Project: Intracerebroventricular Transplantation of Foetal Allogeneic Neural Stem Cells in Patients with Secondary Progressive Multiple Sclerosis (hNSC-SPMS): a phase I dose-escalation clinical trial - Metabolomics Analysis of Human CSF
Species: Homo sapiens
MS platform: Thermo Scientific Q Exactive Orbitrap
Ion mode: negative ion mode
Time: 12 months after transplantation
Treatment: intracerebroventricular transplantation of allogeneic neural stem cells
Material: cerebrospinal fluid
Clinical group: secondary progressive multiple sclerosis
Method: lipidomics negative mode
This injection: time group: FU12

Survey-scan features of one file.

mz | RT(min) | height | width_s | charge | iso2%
153.0021 | 2.30 | 6.3e4 | 4 | - | -
133.9847 | 2.30 | 6.2e4 | 5 | - | -
211.0459 | 2.30 | 5.6e4 | 11 | - | -
303.0025 | 2.30 | 4.6e4 | 5 | - | -
195.0144 | 2.30 | 3.9e4 | 8 | - | -
151.9873 | 2.30 | 3.6e4 | 4 | - | -
152.9845 | 2.30 | 3.4e4 | 5 | - | -
213.0251 | 2.30 | 3.2e4 | 5 | - | -
165.8160 | 2.30 | 3.1e4 | 4 | - | -
136.9719 | 2.30 | 2.9e4 | 11 | - | -
291.1996 | 2.30 | 2.7e4 | 6 | - | -
132.9763 | 2.30 | 2.3e4 | 3 | - | -
169.0336 | 2.31 | 8.8e4 | 4 | - | -
179.0193 | 2.31 | 7.5e4 | 5 | - | -
239.4480 | 2.31 | 6.8e4 | 5 | - | -
305.1976 | 2.31 | 6.3e4 | 14 | - | -
284.9743 | 2.31 | 4.2e4 | 8 | - | -
280.9819 | 2.31 | 4.2e4 | 4 | - | -
464.0962 | 2.31 | 4.0e4 | 7 | - | -
507.0484 | 2.31 | 3.9e4 | 8 | - | -
388.2808 | 2.32 | 1.1e5 | 5 | - | -
471.0663 | 2.32 | 1.0e5 | 7 | - | -
223.3798 | 2.32 | 9.5e4 | 9 | - | -
287.0445 | 2.32 | 8.9e4 | 5 | - | -
493.1243 | 2.32 | 7.9e4 | 6 | - | -
565.0178 | 2.32 | 6.1e4 | 8 | - | -
345.0320 | 2.32 | 6.1e4 | 7 | - | -
154.9462 | 2.32 | 6.0e4 | 5 | - | -
361.0812 | 2.32 | 5.6e4 | 8 | - | -
265.1556 | 2.32 | 3.4e4 | 7 | - | -
242.2206 | 2.32 | 3.1e4 | 21 | - | -
267.2330 | 2.32 | 2.1e4 | 7 | - | -
244.9973 | 2.33 | 1.1e5 | 5 | - | -
208.9755 | 2.33 | 9.9e4 | 12 | - | -
359.0476 | 2.33 | 9.3e4 | 7 | - | -
305.9640 | 2.33 | 8.5e4 | 4 | - | -
507.1390 | 2.33 | 7.9e4 | 7 | - | -
479.1083 | 2.33 | 7.8e4 | 6 | - | -
418.9588 | 2.33 | 7.5e4 | 4 | - | -
490.9983 | 2.33 | 6.6e4 | 5 | - | -
488.1084 | 2.33 | 6.5e4 | 6 | - | -
655.0686 | 2.33 | 6.4e4 | 4 | - | -
594.1224 | 2.33 | 5.8e4 | 10 | - | -
508.0306 | 2.33 | 5.2e4 | 8 | - | -
505.0179 | 2.33 | 4.6e4 | 6 | - | -
226.1444 | 2.33 | 4.2e4 | 41 | - | -
203.0289 | 2.33 | 4.1e4 | 9 | - | -
301.0306 | 2.33 | 2.3e4 | 8 | - | -
201.0616 | 2.33 | 2.1e4 | 5 | - | -
274.9718 | 2.35 | 7.5e4 | 4 | - | -
211.1084 | 2.35 | 5.8e4 | 8 | - | -
527.0203 | 2.35 | 5.6e4 | 4 | - | -
453.0928 | 2.35 | 5.0e4 | 12 | - | -
761.1494 | 2.35 | 4.8e4 | 4 | - | -
803.1067 | 2.35 | 4.0e4 | 3 | - | -
157.0860 | 2.35 | 4.0e4 | 13 | - | -
465.0933 | 2.35 | 3.3e4 | 6 | - | -
143.1067 | 2.35 | 2.8e4 | 11 | - | -
434.3201 | 2.36 | 4.9e4 | 12 | - | -
821.1169 | 2.36 | 4.8e4 | 4 | - | -
191.0821 | 2.36 | 3.4e4 | 8 | - | -
323.2204 | 2.36 | 2.4e4 | 3 | - | -
458.0650 | 2.36 | 2.7e4 | 5 | - | -
623.1258 | 2.37 | 5.7e4 | 4 | - | -
173.0711 | 2.37 | 1.6e4 | 3 | - | -
371.1201 | 2.38 | 5.5e4 | 5 | - | -
302.0228 | 2.38 | 4.0e4 | 6 | - | -
159.9746 | 2.38 | 3.7e4 | 9 | - | -
208.1084 | 2.38 | 2.5e4 | 4 | - | -
613.0758 | 2.39 | 6.0e4 | 10 | - | -
313.0426 | 2.39 | 5.8e4 | 7 | - | -
655.4214 | 2.39 | 5.5e4 | 4 | - | -
259.1191 | 2.39 | 3.4e4 | 3 | - | -
390.3120 | 2.39 | 3.2e4 | 3 | - | -
167.0897 | 2.39 | 2.5e4 | 29 | - | -
130.0397 | 2.39 | 2.2e4 | 7 | - | -
155.0814 | 2.40 | 2.1e4 | 3 | - | -
138.0548 | 2.40 | 2.1e4 | 5 | - | -
135.0468 | 2.41 | 7.7e4 | 2 | - | -
301.0409 | 2.42 | 8.2e4 | 7 | - | -
159.9450 | 2.42 | 8.0e4 | 5 | - | -
506.0516 | 2.42 | 6.6e4 | 8 | - | -
377.0387 | 2.42 | 4.9e4 | 8 | - | -
206.9913 | 2.42 | 4.4e4 | 3 | - | -
188.0823 | 2.42 | 4.2e4 | 7 | - | -
358.9932 | 2.43 | 9.1e4 | 23 | - | -
173.0243 | 2.43 | 6.8e4 | 2 | - | -
316.0577 | 2.43 | 6.2e4 | 3 | - | -
224.1216 | 2.43 | 4.2e4 | 4 | - | -
126.9036 | 2.43 | 3.2e4 | 8 | - | -
171.1130 | 2.43 | 3.1e4 | 45 | - | -
157.0609 | 2.43 | 3.1e4 | 6 | - | -
598.1303 | 2.44 | 1.1e5 | 5 | - | -
150.0662 | 2.44 | 8.4e4 | 52 | - | -
171.1017 | 2.44 | 5.3e4 | 15 | - | -
573.0897 | 2.44 | 3.8e4 | 8 | - | -
156.9798 | 2.44 | 3.7e4 | 3 | - | -
638.0340 | 2.45 | 9.2e4 | 4 | 1 | -
269.1510 | 2.45 | 7.3e4 | 17 | - | -
600.1088 | 2.45 | 6.9e4 | 2 | - | -
663.0559 | 2.45 | 6.6e4 | 8 | - | -
211.0633 | 2.45 | 4.1e4 | 3 | - | -
674.1281 | 2.45 | 4.0e4 | 5 | - | -
321.0625 | 2.46 | 1.1e5 | 15 | - | -
261.0417 | 2.46 | 1.1e5 | 4 | - | -
223.6818 | 2.46 | 9.6e4 | 6 | - | -
224.6760 | 2.46 | 8.0e4 | 7 | - | -
259.1187 | 2.46 | 7.8e4 | 4 | - | -
391.0192 | 2.46 | 6.5e4 | 3 | - | -
283.9946 | 2.46 | 5.9e4 | 9 | - | -
303.0030 | 2.46 | 4.7e4 | 5 | - | -
313.6575 | 2.46 | 4.5e4 | 3 | - | -
197.1293 | 2.46 | 4.5e4 | 4 | - | -
153.0659 | 2.46 | 3.6e4 | 4 | - | -
185.1177 | 2.46 | 3.4e4 | 6 | - | -
141.0657 | 2.46 | 3.2e4 | 15 | - | -
125.0706 | 2.47 | 2.6e4 | 3 | - | -
525.0408 | 2.48 | 7.3e4 | 7 | - | -
176.0823 | 2.48 | 4.2e4 | 2 | - | -
130.0398 | 2.48 | 2.0e4 | 2 | - | -
683.0925 | 2.49 | 5.6e4 | 4 | - | -
664.0540 | 2.49 | 5.5e4 | 6 | - | -
223.1446 | 2.50 | 7.5e4 | 28 | - | -
451.0944 | 2.50 | 6.9e4 | 2 | - | -
242.1756 | 2.50 | 6.6e4 | 8 | - | -
203.0290 | 2.50 | 4.8e4 | 5 | - | -
164.8175 | 2.50 | 4.7e4 | 5 | - | -
327.0939 | 2.50 | 4.4e4 | 3 | - | -
172.0969 | 2.50 | 3.4e4 | 2 | - | -
169.0973 | 2.51 | 6.3e4 | 79 | - | -
202.9870 | 2.51 | 6.1e4 | 102 | - | -
450.0611 | 2.52 | 8.8e4 | 8 | - | -
271.0130 | 2.54 | 1.1e5 | 10 | - | -
327.2329 | 2.54 | 7.2e4 | 5 | - | -
215.0090 | 2.54 | 7.0e4 | 7 | - | -
355.9985 | 2.54 | 9.3e4 | 8 | - | -
906.2282 | 2.54 | 8.8e4 | 3 | - | -
243.0355 | 2.54 | 8.5e4 | 20 | - | -
193.0977 | 2.54 | 6.9e4 | 6 | - | -
909.1871 | 2.57 | 1.1e5 | 6 | - | -
436.2061 | 2.57 | 6.6e4 | 12 | - | -
707.0761 | 2.59 | 1.1e5 | 5 | - | -
365.2672 | 2.59 | 9.7e4 | 3 | - | -
460.8369 | 2.59 | 8.4e4 | 7 | - | -
850.2217 | 2.61 | 1.1e5 | 5 | - | -
279.2333 | 2.61 | 9.0e4 | 7 | - | -
417.0721 | 2.61 | 6.3e4 | 6 | - | -
157.0860 | 2.61 | 5.3e4 | 8 | - | -
580.0693 | 2.62 | 6.6e4 | 7 | - | -
417.3226 | 2.63 | 1.0e5 | 4 | - | -
313.6577 | 2.63 | 6.7e4 | 6 | - | -
202.9869 | 2.63 | 4.3e4 | 7 | - | -
359.0116 | 2.64 | 9.8e4 | 20 | - | -
238.6765 | 2.64 | 7.5e4 | 6 | - | -
461.3887 | 2.65 | 9.0e4 | 9 | - | -
171.1016 | 2.65 | 4.3e4 | 5 | - | -
699.0760 | 2.66 | 9.2e4 | 6 | - | -
311.1691 | 2.66 | 6.3e4 | 10 | - | -
152.0049 | 2.66 | 4.2e4 | 8 | - | -
173.0240 | 2.66 | 3.9e4 | 5 | - | -
333.1382 | 2.67 | 1.1e5 | 16 | - | -
305.9636 | 2.67 | 9.4e4 | 10 | - | -
463.3282 | 2.67 | 8.3e4 | 2 | - | -
653.0888 | 2.69 | 8.5e4 | 10 | - | -
274.9719 | 2.69 | 8.4e4 | 5 | - | -
538.1326 | 2.69 | 8.6e4 | 13 | - | -
502.0881 | 2.69 | 5.6e4 | 6 | - | -
154.0862 | 2.72 | 1.1e5 | 34 | - | -
613.0754 | 2.72 | 1.0e5 | 10 | - | -
209.1287 | 2.72 | 7.4e4 | 10 | - | -
187.0089 | 2.72 | 7.1e4 | 9 | - | -
190.0977 | 2.72 | 5.1e4 | 11 | - | -
325.1849 | 2.72 | 5.1e4 | 11 | - | -
407.2651 | 2.74 | 1.1e5 | 14 | - | -
316.0576 | 2.74 | 9.1e4 | 14 | - | -
461.3976 | 2.74 | 7.7e4 | 5 | - | -
159.9476 | 2.74 | 7.2e4 | 6 | - | -
151.0124 | 2.74 | 5.0e4 | 6 | - | -
371.1208 | 2.76 | 1.0e5 | 8 | - | -
615.1304 | 2.76 | 9.8e4 | 8 | - | -
397.0670 | 2.76 | 8.3e4 | 10 | - | -
1078.2535 | 2.76 | 7.5e4 | 6 | - | -
222.1242 | 2.76 | 7.2e4 | 7 | - | -
236.9918 | 2.76 | 7.1e4 | 15 | - | -
434.0120 | 2.76 | 5.9e4 | 11 | - | -
314.0956 | 2.77 | 1.1e5 | 4 | - | -
804.1057 | 2.77 | 6.5e4 | 6 | - | -
418.9598 | 2.78 | 1.1e5 | 10 | - | -
659.0262 | 2.78 | 1.0e5 | 12 | - | -
390.3129 | 2.79 | 9.2e4 | 10 | - | -
232.9241 | 2.81 | 6.7e4 | 4 | - | -
253.2170 | 2.82 | 6.9e4 | 7 | - | -
451.0241 | 2.82 | 6.5e4 | 3 | - | -
242.1757 | 2.85 | 1.0e5 | 10 | - | -
530.1370 | 2.85 | 9.7e4 | 4 | - | -
143.0450 | 2.86 | 7.5e4 | 14 | - | -
1115.2120 | 2.88 | 1.1e5 | 9 | - | -
226.9867 | 2.88 | 1.1e5 | 4 | - | -
297.2440 | 2.88 | 6.2e4 | 7 | - | -
208.9757 | 2.89 | 7.8e4 | 13 | - | -
